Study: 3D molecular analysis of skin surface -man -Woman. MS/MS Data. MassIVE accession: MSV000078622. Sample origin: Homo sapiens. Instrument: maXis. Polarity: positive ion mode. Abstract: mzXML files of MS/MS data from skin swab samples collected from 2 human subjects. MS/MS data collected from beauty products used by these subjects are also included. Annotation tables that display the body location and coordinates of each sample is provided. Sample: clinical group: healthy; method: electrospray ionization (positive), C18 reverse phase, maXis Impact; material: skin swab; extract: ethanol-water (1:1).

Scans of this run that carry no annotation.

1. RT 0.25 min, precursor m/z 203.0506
113.985 (21), 115.935 (18), 120.997 (35), 130.002 (26), 135.971 (27), 144.099 (35), 144.989 (6), 145.143 (12), 159.990 (62), 163.004 (35), 173.006 (26), 181.170 (10), 203.052 (100)

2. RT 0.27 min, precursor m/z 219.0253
131.005 (33), 145.995 (48), 149.014 (28), 149.904 (35), 159.075 (29), 161.031 (100), 162.033 (31), 174.989 (31), 176.043 (31), 177.003 (29), 200.012 (39), 201.009 (31), 217.102 (36), 219.024 (33)

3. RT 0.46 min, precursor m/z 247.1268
118.085 (100), 143.112 (15), 166.087 (15), 184.098 (23), 185.042 (15), 187.106 (17), 188.093 (15), 203.965 (15), 205.021 (15), 227.030 (17), 230.071 (16), 230.095 (24), 232.080 (17), 247.127 (63)

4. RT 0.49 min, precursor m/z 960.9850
247.126 (88), 321.929 (65), 328.143 (69), 343.927 (60), 344.965 (50), 484.899 (72), 516.899 (100), 534.755 (64), 561.241 (90), 621.837 (74), 684.799 (64), 754.685 (62), 945.027 (55), 957.973 (64)

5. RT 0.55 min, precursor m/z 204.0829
114.051 (77), 131.968 (74), 132.066 (88), 132.082 (98), 132.097 (74), 135.037 (100), 142.114 (91), 162.075 (95), 162.094 (89), 171.117 (100), 186.959 (77), 187.013 (89), 188.131 (89), 202.035 (88)

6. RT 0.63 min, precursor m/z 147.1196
109.026 (56), 113.898 (47), 126.957 (40), 129.111 (100), 130.961 (43), 135.925 (12), 138.117 (65), 140.171 (31), 141.141 (56), 142.121 (43)

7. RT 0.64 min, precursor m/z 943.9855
181.071 (22), 224.256 (21), 413.269 (18), 426.205 (25), 434.266 (19), 438.056 (14), 496.944 (16), 581.926 (16), 663.769 (18), 670.450 (16), 807.869 (18), 835.725 (12), 854.759 (11), 943.996 (100)

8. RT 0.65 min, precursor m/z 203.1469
114.054 (43), 130.007 (45), 132.099 (100), 145.923 (43), 160.958 (43), 182.962 (42), 185.010 (26), 185.081 (33), 186.071 (31), 186.962 (25), 188.123 (46), 201.070 (39), 201.178 (35)

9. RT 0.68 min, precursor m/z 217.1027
132.098 (20), 145.021 (23), 145.901 (20), 153.022 (20), 154.045 (19), 157.086 (15), 174.991 (17), 182.010 (17), 186.929 (19), 192.996 (25), 196.027 (21), 198.058 (24), 215.089 (13), 217.105 (100)

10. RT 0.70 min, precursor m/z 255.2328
105.115 (65), 121.102 (100), 159.055 (94), 190.958 (76), 194.109 (72), 211.121 (78), 217.084 (89), 224.945 (61), 226.080 (83), 236.935 (80), 237.221 (78), 238.229 (80), 239.062 (81), 253.124 (91)

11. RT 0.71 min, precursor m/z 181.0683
108.060 (38), 116.068 (24), 123.039 (23), 124.054 (35), 141.953 (21), 141.972 (11), 152.066 (16), 181.071 (100)

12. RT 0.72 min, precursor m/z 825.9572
120.127 (30), 159.068 (31), 172.060 (29), 247.931 (33), 337.897 (30), 388.830 (38), 449.914 (29), 488.745 (34), 581.955 (29), 604.962 (40), 678.440 (29), 693.964 (37), 823.014 (29), 825.968 (100)
